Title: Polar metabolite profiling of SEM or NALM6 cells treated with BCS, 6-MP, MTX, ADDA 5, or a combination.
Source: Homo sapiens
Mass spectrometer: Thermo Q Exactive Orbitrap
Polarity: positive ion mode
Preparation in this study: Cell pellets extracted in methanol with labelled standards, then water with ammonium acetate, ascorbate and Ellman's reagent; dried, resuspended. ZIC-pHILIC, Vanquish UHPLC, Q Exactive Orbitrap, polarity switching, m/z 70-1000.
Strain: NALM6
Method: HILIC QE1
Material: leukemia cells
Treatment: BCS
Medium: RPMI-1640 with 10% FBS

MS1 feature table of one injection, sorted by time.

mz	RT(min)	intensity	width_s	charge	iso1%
292.138	2.67	3.1e5	6	-	-
522.251	2.67	3.1e5	44	-	-
357.000	2.67	2.4e5	14	-	-
169.133	2.67	2.2e5	11	-	-
100.075	2.67	2.0e5	13	-	-
351.064	2.69	3.3e5	24	-	-
127.050	2.69	3.1e5	11	-	-
300.144	2.69	2.0e5	8	-	-
199.107	2.72	8.9e5	22	-	-
356.008	2.72	3.9e5	14	-	-
355.980	2.72	2.6e5	10	-	-
219.124	2.72	2.5e5	13	-	-
208.154	2.75	5.2e5	14	-	-
278.074	2.75	3.7e5	14	-	-
110.060	2.75	2.7e5	13	-	-
300.092	2.75	2.7e5	11	-	-
281.076	2.75	2.3e5	10	-	-
211.107	2.75	2.3e5	19	-	-
75.100	2.75	2.0e5	25	-	-
232.108	2.75	1.9e5	11	-	-
278.120	2.75	1.7e5	17	-	-
299.087	2.77	5.9e5	16	-	-
170.044	2.77	5.0e5	21	-	-
307.038	2.77	5.0e5	21	-	-
226.070	2.77	4.7e5	24	-	-
237.086	2.77	3.8e5	35	-	-
182.092	2.77	3.7e5	25	-	-
154.097	2.77	3.4e5	19	-	-
349.048	2.77	2.8e5	19	-	-
200.091	2.77	2.4e5	29	-	-
280.129	2.77	2.1e5	29	-	-
355.063	2.80	9.1e5	14	-	-
472.915	2.80	5.4e5	16	-	-
418.070	2.80	5.3e5	19	-	-
438.220	2.80	5.0e5	51	-	-
337.101	2.80	3.6e5	44	-	-
184.096	2.80	2.1e5	14	-	-
507.259	2.80	1.9e5	38	-	-
208.108	2.83	7.1e5	21	-	-
238.089	2.83	5.0e5	67	-	-
188.055	2.83	4.6e5	17	-	-
296.123	2.83	3.4e5	25	-	-
180.065	2.83	2.9e5	13	-	-
203.175	2.83	2.9e5	19	-	-
268.081	2.83	2.9e5	17	-	-
207.124	2.83	2.9e5	11	-	-
298.139	2.83	2.7e5	14	-	-
312.126	2.83	2.5e5	51	-	-
178.049	2.83	2.2e5	11	-	-
472.027	2.83	2.0e5	27	-	-
190.049	2.83	1.9e5	19	-	-
327.118	2.85	7.9e5	22	-	-
220.071	2.85	7.7e5	14	-	-
239.102	2.85	5.3e5	49	-	-
281.113	2.85	4.6e5	19	-	-
299.123	2.85	4.5e5	17	-	-
210.087	2.85	3.2e5	17	-	-
134.081	2.85	3.0e5	14	-	-
164.081	2.85	2.9e5	19	-	-
193.060	2.85	2.7e5	30	-	-
108.068	2.85	2.6e5	25	-	-
305.037	2.85	2.4e5	8	-	-
194.044	2.85	2.4e5	25	-	-
370.168	2.85	2.2e5	11	-	-
212.102	2.88	5.4e5	25	-	-
190.061	2.88	5.0e5	13	-	-
435.219	2.88	4.8e5	60	-	-
96.044	2.88	3.2e5	10	-	-
158.081	2.88	2.6e5	30	-	-
386.162	2.88	2.6e5	29	-	-
116.070	2.88	2.5e5	30	-	-
295.032	2.88	2.3e5	13	-	-
209.102	2.88	2.0e5	22	-	-
351.166	2.88	2.0e5	11	-	-
436.080	2.88	2.0e5	16	-	-
329.134	2.88	1.9e5	24	-	-
79.023	2.90	7.7e5	11	-	-
498.879	2.90	7.4e5	21	-	-
200.055	2.90	5.5e5	13	-	-
659.074	2.90	5.2e5	41	-	-
204.123	2.90	5.0e5	32	-	-
423.150	2.90	4.8e5	24	-	-
443.092	2.90	4.2e5	24	-	-
283.055	2.90	4.0e5	19	-	-
152.081	2.90	3.9e5	13	-	-
354.119	2.90	3.5e5	24	-	-
631.078	2.90	2.8e5	43	-	-
359.371	2.90	2.5e5	48	-	-
446.111	2.90	2.1e5	33	-	-
278.145	2.90	1.9e5	13	-	-
180.113	2.90	1.9e5	6	-	-
257.112	2.93	9.0e5	29	-	-
157.035	2.93	8.0e5	11	-	-
167.092	2.93	6.4e5	13	-	-
518.256	2.93	5.8e5	72	-	-
905.892	2.93	5.7e5	16	1	43
253.081	2.93	5.6e5	21	-	-
910.848	2.93	4.9e5	16	1	39
196.108	2.93	4.9e5	30	-	-
492.013	2.93	4.2e5	22	-	-
